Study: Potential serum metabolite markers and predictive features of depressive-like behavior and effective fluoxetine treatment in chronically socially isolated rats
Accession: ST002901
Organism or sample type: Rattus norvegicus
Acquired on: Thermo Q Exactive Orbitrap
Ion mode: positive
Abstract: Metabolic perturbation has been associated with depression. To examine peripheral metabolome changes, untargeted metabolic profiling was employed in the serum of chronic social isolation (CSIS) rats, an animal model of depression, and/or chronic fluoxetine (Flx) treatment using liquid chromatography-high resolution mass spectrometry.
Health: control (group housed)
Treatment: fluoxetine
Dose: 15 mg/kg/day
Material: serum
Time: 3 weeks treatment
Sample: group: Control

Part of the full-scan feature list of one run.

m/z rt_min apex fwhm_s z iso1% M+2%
115.0945 16.21 2.1e4 69 - - -
123.0853 16.27 1.6e6 172 - - -
200.0402 16.27 4.8e5 23 1 8 -
289.1497 16.27 1.2e5 13 - - -
377.0910 16.27 7.3e4 16 - - -
296.1153 16.27 6.6e4 13 - - -
171.1377 16.27 5.6e4 225 - - -
215.1247 16.27 5.1e4 23 - - -
209.1378 16.27 4.5e4 46 - - -
124.0585 16.27 4.0e4 228 - - -
298.1862 16.27 3.1e4 30 - - -
226.1643 16.27 2.7e4 139 - - -
128.1431 16.27 2.5e4 13 - - -
92.0367 16.27 1.8e4 46 - - -
88.0755 16.32 1.1e6 20 - - -
61.0398 16.32 6.1e5 36 - - -
262.1389 16.32 1.3e5 13 - - -
199.0009 16.32 5.2e4 92 - - -
98.0962 16.32 4.8e4 20 - - -
251.1849 16.32 4.4e4 125 - - -
232.1116 16.32 3.4e4 132 - - -
137.0707 16.32 3.0e4 261 - - -
74.0599 16.38 4.0e5 13 - - -
219.0823 16.38 1.9e5 26 - - -
116.1068 16.38 1.7e5 23 - - -
260.1709 16.38 7.3e4 17 - - -
83.0801 16.38 5.4e4 119 - - -
782.5654 16.38 3.0e4 30 - - -
83.0758 16.38 2.9e4 39 - - -
90.0548 16.44 1.1e6 59 - - -
70.0650 16.44 6.8e5 10 1 8 -
84.0572 16.44 6.2e5 95 - - -
371.2114 16.44 3.5e5 20 - - -
130.1223 16.44 2.2e5 13 - - -
223.1435 16.44 1.8e5 16 - - -
545.3233 16.44 9.9e4 16 - - -
292.1968 16.44 9.8e4 16 - - -
719.4328 16.44 6.2e4 13 - - -
155.9736 16.44 3.3e4 36 - - -
143.0812 16.44 3.0e4 23 - - -
